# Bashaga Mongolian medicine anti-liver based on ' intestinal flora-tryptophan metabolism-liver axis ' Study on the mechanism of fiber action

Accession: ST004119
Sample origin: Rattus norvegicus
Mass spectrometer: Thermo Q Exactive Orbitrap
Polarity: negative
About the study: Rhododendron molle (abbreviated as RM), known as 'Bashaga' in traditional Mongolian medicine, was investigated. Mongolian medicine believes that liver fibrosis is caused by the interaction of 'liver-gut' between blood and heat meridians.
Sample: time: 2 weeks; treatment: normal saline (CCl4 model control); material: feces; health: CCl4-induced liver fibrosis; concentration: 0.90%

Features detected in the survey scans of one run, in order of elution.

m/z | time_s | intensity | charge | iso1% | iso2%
209.0120 | 87 | 7.8e5 | - | - | -
117.9275 | 87 | 7.6e5 | - | - | -
149.0445 | 87 | 7.3e5 | - | - | -
188.9968 | 87 | 7.0e5 | - | - | -
143.0339 | 87 | 7.0e5 | - | - | -
516.2049 | 87 | 6.5e5 | - | - | -
498.1151 | 87 | 6.2e5 | - | - | -
465.9737 | 87 | 6.0e5 | - | - | -
404.1046 | 89 | 1.6e7 | 1 | 13 | 4
341.1089 | 89 | 8.5e6 | 1 | 13 | 3
387.1146 | 89 | 6.2e6 | 1 | 14 | 3
221.0663 | 89 | 2.8e6 | 1 | 9 | -
185.0213 | 89 | 2.7e6 | 1 | 4 | -
283.0783 | 89 | 2.1e6 | 1 | 8 | -
447.1357 | 89 | 1.4e6 | - | - | -
539.1388 | 89 | 1.2e6 | - | - | -
241.0021 | 89 | 9.6e5 | 1 | 7 | -
181.0168 | 89 | 6.0e5 | - | - | -
267.0722 | 89 | 5.5e5 | - | - | -
357.1041 | 89 | 5.4e5 | - | - | -
549.1675 | 91 | 3.3e6 | - | - | -
503.1621 | 91 | 2.2e6 | - | - | -
566.1574 | 91 | 1.9e6 | - | - | -
194.9962 | 91 | 8.8e5 | - | - | -
665.2146 | 91 | 7.3e5 | - | - | -
621.0974 | 91 | 6.7e5 | - | - | -
210.0879 | 93 | 1.0e6 | - | - | -
217.0826 | 93 | 5.8e5 | - | - | -
197.8073 | 99 | 1.2e6 | - | - | -
241.8988 | 99 | 6.4e5 | - | - | -
245.8947 | 104 | 1.1e6 | 1 | 4 | 14
243.8992 | 106 | 2.8e6 | - | - | -
117.9274 | 108 | 6.3e5 | - | - | -
146.9376 | 108 | 5.6e5 | 1 | 3 | -
133.0132 | 110 | 5.4e5 | 1 | 3 | -
222.8295 | 116 | 8.9e5 | - | - | -
195.8103 | 116 | 8.8e5 | - | - | -
249.8488 | 116 | 7.0e5 | - | - | -
224.8266 | 119 | 8.7e5 | - | - | -
134.0462 | 127 | 3.2e6 | 1 | 5 | -
399.1145 | 127 | 1.3e6 | 1 | 14 | -
145.0133 | 127 | 8.3e5 | 1 | 5 | -
243.0622 | 127 | 8.0e5 | 1 | 10 | -
224.0231 | 127 | 6.1e5 | - | - | -
139.0503 | 127 | 5.8e5 | - | - | -
111.0188 | 129 | 1.8e6 | 1 | 4 | -
243.9680 | 129 | 8.2e5 | - | - | -
122.0236 | 136 | 8.8e5 | 1 | 6 | -
243.8992 | 140 | 3.1e6 | - | - | -
245.8946 | 140 | 1.2e6 | - | - | -
197.8073 | 140 | 8.8e5 | - | - | -
222.8295 | 140 | 7.9e5 | - | - | -
224.8266 | 140 | 7.5e5 | - | - | -
249.8488 | 140 | 7.0e5 | - | - | -
195.8103 | 140 | 7.0e5 | - | - | -
117.9275 | 140 | 6.6e5 | - | - | -
235.9259 | 142 | 7.1e5 | - | - | -
207.9307 | 142 | 7.0e5 | - | - | -
151.0252 | 146 | 1.6e7 | 1 | 5 | -
135.0302 | 146 | 7.2e6 | 1 | 5 | -
158.0450 | 146 | 2.6e6 | - | - | -
290.0884 | 146 | 2.5e6 | 1 | 11 | -
167.0202 | 146 | 1.9e6 | - | - | -
191.0013 | 146 | 1.9e6 | - | - | -
115.9195 | 146 | 1.5e6 | - | - | -
257.1144 | 146 | 1.4e6 | 1 | 13 | -
250.9514 | 146 | 1.1e6 | - | - | -
133.0495 | 148 | 2.6e6 | 1 | 5 | -
457.1202 | 148 | 1.8e6 | 1 | 17 | -
269.1257 | 148 | 1.5e6 | - | - | -
128.0342 | 148 | 1.1e6 | - | - | -
243.0621 | 148 | 9.8e5 | - | - | -
619.1726 | 148 | 8.2e5 | 1 | 28 | -
160.0606 | 148 | 7.8e5 | - | - | -
198.0402 | 148 | 7.7e5 | - | - | -
172.0607 | 148 | 5.4e5 | - | - | -
188.0557 | 150 | 2.5e6 | - | - | -
292.1040 | 150 | 2.1e6 | 1 | 12 | -
264.0185 | 150 | 1.4e6 | - | - | -
392.0294 | 150 | 9.8e5 | 1 | 18 | -
245.1142 | 150 | 8.6e5 | 1 | 12 | -
495.1841 | 150 | 6.7e5 | 1 | 25 | -
206.9964 | 153 | 4.1e6 | 1 | 6 | 4
251.0785 | 153 | 1.4e6 | 1 | 10 | -
142.0499 | 153 | 1.3e6 | - | - | -
182.0451 | 155 | 1.2e7 | 1 | 9 | -
275.0233 | 155 | 6.0e6 | 1 | 10 | -
138.0550 | 155 | 4.1e6 | 1 | 7 | -
117.0181 | 155 | 1.8e6 | - | - | -
379.1071 | 155 | 6.3e5 | - | - | -
305.0338 | 157 | 1.7e6 | - | - | -
181.0360 | 157 | 9.2e5 | - | - | -
273.1095 | 157 | 7.9e5 | - | - | -
291.0546 | 157 | 5.6e5 | - | - | -
165.0410 | 159 | 1.8e6 | - | - | -
241.0829 | 159 | 1.1e6 | - | - | -
202.0716 | 161 | 7.9e5 | - | - | -
357.0798 | 161 | 7.5e5 | - | - | -
377.0915 | 161 | 7.1e5 | - | - | -
131.0339 | 163 | 3.3e6 | 1 | 5 | -
147.0653 | 163 | 3.0e6 | - | - | -
156.0657 | 163 | 1.0e6 | - | - | -
274.0936 | 163 | 6.1e5 | - | - | -
218.1031 | 165 | 4.0e6 | 1 | 9 | -
222.0405 | 165 | 2.9e6 | 1 | 11 | -
226.0354 | 165 | 7.7e5 | - | - | -
183.0292 | 165 | 7.6e5 | - | - | -
232.0283 | 165 | 5.9e5 | - | - | -
245.0125 | 167 | 8.3e5 | - | - | -
253.1194 | 167 | 6.0e5 | 1 | 14 | -
233.1029 | 167 | 5.8e5 | - | - | -
160.0396 | 170 | 2.1e6 | - | - | -
198.0403 | 170 | 1.1e6 | - | - | -
206.0454 | 172 | 5.9e6 | 1 | 11 | -
162.0552 | 172 | 8.7e5 | - | - | -
184.0609 | 174 | 2.0e6 | - | - | -
134.8936 | 176 | 1.6e6 | - | - | -
278.0671 | 178 | 6.0e5 | - | - | -
346.1159 | 180 | 1.9e6 | - | - | -
469.0811 | 180 | 1.4e6 | 1 | 21 | -
303.1450 | 180 | 5.8e5 | 1 | 14 | -
181.0499 | 180 | 5.8e5 | - | - | -
161.0810 | 183 | 1.8e6 | 1 | 8 | -
291.1274 | 183 | 1.1e6 | 1 | 16 | -
307.0858 | 183 | 9.2e5 | 1 | 14 | -
289.1658 | 183 | 8.7e5 | - | - | -
245.1393 | 183 | 5.5e5 | - | - | -
162.0551 | 185 | 3.1e7 | 1 | 10 | -
160.0395 | 185 | 9.0e6 | 1 | 11 | -
305.9711 | 185 | 5.0e6 | 1 | 13 | 4
188.0346 | 185 | 2.2e6 | 1 | 12 | -
435.0809 | 185 | 1.3e6 | - | - | -
413.0990 | 185 | 1.1e6 | - | - | -
455.1018 | 185 | 7.3e5 | 1 | 15 | -
319.0857 | 185 | 7.0e5 | 1 | 19 | -
303.0910 | 185 | 5.8e5 | - | - | -
281.1067 | 185 | 5.6e5 | - | - | -
206.0453 | 187 | 1.0e8 | 1 | 11 | 1
117.0545 | 187 | 9.1e6 | 1 | 5 | -
269.0416 | 187 | 4.2e6 | - | - | -
134.8935 | 187 | 2.1e6 | - | - | -
300.0307 | 187 | 1.5e6 | - | - | -
368.8843 | 187 | 7.6e5 | - | - | -
136.8906 | 187 | 6.4e5 | - | - | -
397.1866 | 187 | 6.2e5 | - | - | -
359.0807 | 187 | 6.2e5 | 1 | 11 | -
259.1550 | 189 | 3.0e6 | 1 | 13 | -
467.0651 | 189 | 6.4e5 | - | - | -
366.8874 | 189 | 5.9e5 | - | - | -
285.1708 | 191 | 8.4e6 | 1 | 14 | -
259.1187 | 191 | 9.7e5 | 1 | 13 | -
331.1190 | 191 | 6.3e5 | - | - | -
287.1864 | 193 | 7.0e6 | 1 | 16 | -
220.0610 | 193 | 6.5e5 | - | - | -
467.1017 | 193 | 5.5e5 | - | - | -
243.1236 | 195 | 2.1e7 | 1 | 13 | -
229.1442 | 195 | 1.1e7 | 1 | 13 | -
165.0184 | 195 | 6.9e6 | 1 | 9 | -
121.0283 | 195 | 2.0e6 | 1 | 7 | -
195.0656 | 195 | 1.4e6 | - | - | -
437.0913 | 195 | 6.7e5 | 1 | 24 | -
185.0270 | 197 | 5.7e6 | - | - | -
361.2234 | 197 | 2.5e6 | 1 | 20 | -
487.2373 | 197 | 2.0e6 | 1 | 27 | -
257.1394 | 197 | 1.2e6 | 1 | 15 | -
217.1077 | 197 | 9.0e5 | 1 | 9 | -
201.1126 | 197 | 5.9e5 | - | - | -
190.0503 | 200 | 6.1e6 | 1 | 13 | -
144.0444 | 200 | 4.6e6 | 1 | 9 | -
146.0601 | 200 | 4.0e6 | 1 | 8 | -
361.1296 | 200 | 2.6e6 | 1 | 20 | -
307.0859 | 200 | 8.6e5 | - | - | -
424.1252 | 200 | 7.3e5 | 1 | 24 | -
307.1223 | 200 | 6.8e5 | - | - | -
253.0714 | 200 | 6.5e5 | - | - | -
254.1034 | 200 | 5.6e5 | - | - | -
723.5026 | 200 | 5.5e5 | - | - | -
241.1079 | 202 | 9.5e6 | 1 | 13 | 1
227.1285 | 202 | 3.2e6 | 1 | 12 | -
209.0450 | 202 | 3.1e6 | 1 | 9 | -
243.1599 | 202 | 1.2e6 | 1 | 12 | -
445.1142 | 204 | 1.7e6 | - | - | -
159.0653 | 204 | 7.5e5 | - | - | -
369.1125 | 204 | 7.4e5 | - | - | -
301.1656 | 206 | 2.4e7 | 1 | 17 | -
173.0810 | 206 | 3.2e6 | - | - | -
649.2879 | 206 | 2.2e6 | 1 | 35 | -
383.1282 | 206 | 1.3e6 | 1 | 26 | -
289.1657 | 206 | 1.3e6 | 1 | 17 | -
405.1197 | 206 | 1.0e6 | - | - | -
447.1300 | 206 | 9.1e5 | 1 | 18 | -
381.1919 | 206 | 8.5e5 | 1 | 19 | -
401.0906 | 206 | 8.3e5 | - | - | -
385.0932 | 206 | 7.9e5 | - | - | -
485.2215 | 206 | 6.0e5 | 1 | 25 | -
131.0702 | 208 | 2.2e7 | 1 | 7 | -
387.1086 | 208 | 1.1e7 | 1 | 22 | -
403.1034 | 208 | 6.6e6 | 1 | 22 | -
275.1865 | 208 | 2.2e6 | 1 | 13 | -
225.1128 | 208 | 1.4e6 | 1 | 18 | -
395.1712 | 208 | 1.4e6 | 1 | 22 | -
299.1500 | 208 | 1.1e6 | 1 | 19 | -
283.1551 | 208 | 9.3e5 | 1 | 22 | -
271.1552 | 208 | 7.2e5 | - | - | -
209.0812 | 208 | 6.6e5 | - | - | -
287.1501 | 208 | 6.5e5 | - | - | -
423.1695 | 208 | 6.1e5 | 1 | 20 | -
363.1816 | 208 | 6.0e5 | - | - | -
315.1239 | 210 | 5.1e6 | 1 | 19 | -
385.1440 | 210 | 3.9e6 | 1 | 20 | -
337.0388 | 210 | 2.3e6 | - | - | -
347.2439 | 210 | 1.8e6 | 1 | 16 | -
359.2076 | 210 | 1.1e6 | 1 | 17 | -
251.0594 | 210 | 9.6e5 | - | - | -
153.0183 | 210 | 7.8e5 | - | - | -
412.1040 | 210 | 7.5e5 | - | - | -
210.0225 | 210 | 6.5e5 | - | - | -
351.1814 | 210 | 6.4e5 | - | - | -
383.0774 | 210 | 6.0e5 | - | - | -
165.0547 | 212 | 7.9e6 | 1 | 10 | -
129.0545 | 212 | 5.7e6 | 1 | 7 | -
171.0653 | 212 | 2.1e6 | - | - | -
193.0499 | 212 | 5.4e5 | - | - | -
285.1133 | 214 | 1.5e7 | 1 | 17 | -
329.1031 | 214 | 1.4e7 | 1 | 20 | 2
195.0656 | 214 | 3.9e6 | - | - | -
245.1392 | 214 | 1.8e6 | 1 | 11 | -
204.0659 | 214 | 1.7e6 | - | - | -
319.0678 | 214 | 1.1e6 | - | - | -
241.1231 | 214 | 9.9e5 | - | - | -
392.0987 | 214 | 9.3e5 | - | - | -
265.0752 | 214 | 7.2e5 | - | - | -
351.0850 | 214 | 6.4e5 | - | - | -
443.2188 | 214 | 6.1e5 | - | - | -
506.2145 | 214 | 6.0e5 | - | - | -
147.0441 | 214 | 5.4e5 | - | - | -
343.2126 | 217 | 3.8e6 | 1 | 17 | -
347.1137 | 217 | 2.9e6 | 1 | 17 | -
273.1708 | 217 | 2.8e6 | 1 | 15 | -
291.0909 | 217 | 1.6e6 | - | - | -
357.0981 | 217 | 1.5e6 | - | - | -
359.1138 | 217 | 1.2e6 | 1 | 21 | -
271.1916 | 217 | 1.1e6 | - | - | -
125.0960 | 217 | 1.0e6 | - | - | -
433.1504 | 217 | 1.0e6 | - | - | -
241.1443 | 217 | 8.5e5 | - | - | -
319.1220 | 217 | 6.5e5 | - | - | -
403.2339 | 217 | 6.0e5 | 1 | 23 | -
389.1243 | 219 | 2.4e7 | 1 | 23 | 3
187.0968 | 219 | 1.3e7 | 1 | 8 | -
345.2283 | 219 | 2.9e6 | 1 | 21 | -
317.1969 | 219 | 1.7e6 | 1 | 19 | -
411.2390 | 219 | 7.3e5 | - | - | -
299.1864 | 219 | 6.2e5 | 1 | 17 | -
411.1062 | 219 | 5.9e5 | - | - | -
405.1561 | 221 | 2.4e6 | 1 | 24 | -
297.0768 | 221 | 1.9e6 | 1 | 15 | -
419.1349 | 221 | 1.4e6 | 1 | 21 | -
345.1344 | 221 | 1.3e6 | 1 | 21 | -
439.1875 | 221 | 1.2e6 | - | - | -
502.1835 | 221 | 1.1e6 | - | - | -
491.2863 | 221 | 1.1e6 | - | - | -
512.2686 | 221 | 9.1e5 | 1 | 30 | -
601.2296 | 221 | 8.3e5 | 1 | 28 | -
389.2547 | 221 | 7.8e5 | 1 | 20 | -
449.1456 | 221 | 6.8e5 | - | - | -
500.2980 | 221 | 5.9e5 | 1 | 25 | -
645.2554 | 221 | 5.4e5 | - | - | -
303.2178 | 223 | 1.4e6 | - | - | -
265.1446 | 223 | 6.7e5 | - | - | -
447.1298 | 223 | 5.8e5 | - | - | -
375.1450 | 225 | 8.8e6 | 1 | 20 | -
583.1821 | 225 | 2.8e6 | 1 | 31 | 7
361.1659 | 225 | 2.1e6 | - | - | -
199.0969 | 225 | 1.2e6 | - | - | -
385.1330 | 225 | 5.9e5 | - | - | -
237.1128 | 227 | 1.4e6 | - | - | -
393.1954 | 227 | 1.4e6 | 1 | 21 | -
377.1243 | 227 | 1.2e6 | - | - | -
393.2761 | 227 | 1.2e6 | 1 | 28 | -
375.2652 | 227 | 8.9e5 | - | - | -
387.2391 | 227 | 8.5e5 | 1 | 21 | -
456.2718 | 227 | 8.2e5 | - | - | -
439.2823 | 227 | 8.1e5 | 1 | 47 | -
633.2932 | 227 | 8.0e5 | 1 | 39 | -
227.0921 | 227 | 6.6e5 | - | - | -
155.1068 | 227 | 5.6e5 | - | - | -
421.2597 | 229 | 7.8e5 | 1 | 35 | -
301.2021 | 229 | 7.6e5 | - | - | -
367.2124 | 229 | 6.5e5 | 1 | 22 | -
144.0444 | 229 | 6.5e5 | - | - | -
443.3127 | 229 | 6.2e5 | - | - | -
329.1032 | 232 | 1.5e7 | 1 | 20 | -
201.1127 | 232 | 1.5e7 | 1 | 10 | -
435.1661 | 232 | 3.3e6 | 1 | 24 | -
363.1452 | 232 | 1.6e6 | - | - | -
283.0612 | 232 | 1.3e6 | - | - | -
673.2913 | 232 | 6.9e5 | - | - | -
316.1350 | 232 | 6.1e5 | 2 | 32 | -
132.8667 | 232 | 6.0e5 | - | - | -
351.0851 | 232 | 6.0e5 | - | - | -
423.2868 | 234 | 1.7e6 | - | - | -
359.2707 | 234 | 1.5e6 | 1 | 25 | -
363.2180 | 234 | 1.2e6 | - | - | -
427.3178 | 234 | 9.0e5 | - | - | -
365.1970 | 234 | 8.7e5 | - | - | -
585.2345 | 234 | 6.5e5 | 1 | 32 | -
281.1395 | 234 | 6.4e5 | - | - | -
377.2810 | 234 | 5.5e5 | - | - | -
405.1557 | 236 | 2.0e6 | - | - | -
629.2600 | 238 | 8.1e5 | - | - | -
423.2752 | 240 | 3.0e6 | 1 | 25 | -
403.2702 | 240 | 2.1e6 | 1 | 27 | -
469.2806 | 240 | 1.4e6 | 1 | 28 | -
613.2290 | 240 | 7.1e5 | 1 | 31 | 74
498.2898 | 240 | 5.5e5 | 1 | 39 | -
345.2283 | 242 | 1.0e7 | 1 | 19 | -
137.0233 | 242 | 9.4e5 | - | - | -
583.2188 | 242 | 7.8e5 | 1 | 33 | -
285.1133 | 242 | 6.4e5 | - | - | -
511.3277 | 242 | 6.3e5 | 1 | 29 | -
349.2021 | 242 | 6.1e5 | 1 | 25 | -
409.1903 | 245 | 2.7e6 | 1 | 19 | 3
327.2178 | 245 | 1.1e6 | 1 | 21 | -
305.1871 | 245 | 8.1e5 | - | - | -
407.2803 | 249 | 5.8e6 | 1 | 25 | -
331.2491 | 249 | 3.5e6 | 1 | 17 | -
195.8102 | 251 | 2.3e6 | - | - | -
407.1747 | 251 | 1.8e6 | 1 | 18 | -
215.1283 | 251 | 1.5e6 | - | - | -
553.2842 | 251 | 1.5e6 | 1 | 28 | -
367.2490 | 251 | 7.4e5 | - | - | -
343.1188 | 253 | 1.0e6 | 1 | 22 | -
329.2334 | 255 | 4.2e6 | 1 | 15 | 2
329.0668 | 255 | 1.7e6 | - | - | -
122.8930 | 255 | 1.7e6 | - | - | -
365.2333 | 255 | 1.4e6 | 1 | 21 | -
569.3152 | 255 | 7.9e5 | 1 | 33 | -
357.0618 | 255 | 6.4e5 | - | - | -
489.3225 | 255 | 5.7e5 | 1 | 37 | -
393.1954 | 258 | 4.9e6 | 1 | 20 | 3
301.2020 | 258 | 2.9e6 | 1 | 18 | -
401.0877 | 258 | 2.5e6 | 1 | 23 | -
141.8670 | 258 | 2.2e6 | - | - | -
227.1284 | 258 | 1.7e6 | 1 | 13 | -
143.8641 | 258 | 1.4e6 | - | - | -
581.2789 | 258 | 8.3e5 | 1 | 31 | -
299.0561 | 258 | 5.4e5 | - | - | -
315.1241 | 258 | 5.4e5 | - | - | -
453.2858 | 260 | 8.2e6 | 1 | 28 | 4
297.1131 | 260 | 1.8e6 | - | - | -
360.1089 | 260 | 1.4e6 | 1 | 20 | -
421.1869 | 260 | 1.3e6 | 1 | 21 | -
375.1822 | 260 | 9.5e5 | - | - | -
265.1445 | 260 | 7.6e5 | - | - | -
451.2702 | 260 | 5.8e5 | 1 | 26 | -
373.1689 | 260 | 5.7e5 | 1 | 17 | -
363.2177 | 262 | 2.2e6 | 1 | 23 | -
487.3066 | 262 | 1.2e6 | 1 | 30 | -
405.2646 | 262 | 9.8e5 | 1 | 27 | -
491.1197 | 262 | 5.6e5 | - | - | -
391.1796 | 264 | 1.1e6 | 1 | 20 | -
941.5103 | 264 | 8.3e5 | 1 | 53 | -
279.6142 | 264 | 6.4e5 | 2 | 31 | -
473.3272 | 266 | 1.1e6 | 1 | 33 | -
291.1238 | 266 | 9.7e5 | - | - | -
287.2227 | 266 | 8.6e5 | - | - | -
229.1441 | 268 | 3.8e7 | 1 | 13 | -
225.1492 | 268 | 2.2e6 | 1 | 13 | -
567.2995 | 268 | 1.4e6 | 1 | 34 | -
251.1262 | 268 | 1.3e6 | 1 | 14 | -
329.0692 | 268 | 6.1e5 | - | - | -
671.2754 | 268 | 5.8e5 | 1 | 57 | -
331.2490 | 271 | 5.4e6 | 1 | 20 | 2
503.3380 | 271 | 1.5e6 | 1 | 35 | -
257.0818 | 273 | 1.9e6 | 1 | 15 | -
526.3207 | 273 | 1.9e6 | 1 | 38 | 5
375.1846 | 275 | 2.4e6 | 1 | 18 | 5
489.3223 | 275 | 1.2e6 | 1 | 32 | -
409.1723 | 275 | 5.9e5 | 1 | 21 | -
453.2858 | 277 | 8.6e6 | 1 | 26 | 5
407.2802 | 277 | 4.3e6 | 1 | 25 | 5
911.5003 | 277 | 5.7e5 | 1 | 55 | -
471.3114 | 279 | 1.2e6 | 1 | 33 | -
327.2176 | 279 | 1.2e6 | 1 | 21 | -
465.3220 | 279 | 1.2e6 | 1 | 32 | -
243.8989 | 286 | 1.8e6 | - | - | -
267.1602 | 290 | 1.5e6 | 1 | 18 | -
551.2685 | 290 | 1.3e6 | 1 | 32 | -
421.2597 | 290 | 1.0e6 | 1 | 29 | -
313.2385 | 290 | 7.1e5 | 1 | 17 | -
122.8929 | 292 | 2.3e6 | - | - | -
526.3208 | 292 | 2.1e6 | 1 | 30 | -
245.8945 | 292 | 6.8e5 | - | - | -
553.3202 | 292 | 5.8e5 | 1 | 28 | -
473.3272 | 295 | 3.6e6 | 1 | 28 | 5
484.3029 | 295 | 1.7e6 | 1 | 24 | -
524.3051 | 295 | 9.1e5 | 1 | 35 | -
467.3128 | 295 | 6.5e5 | 1 | 26 | -
221.0815 | 297 | 2.1e6 | 1 | 13 | -
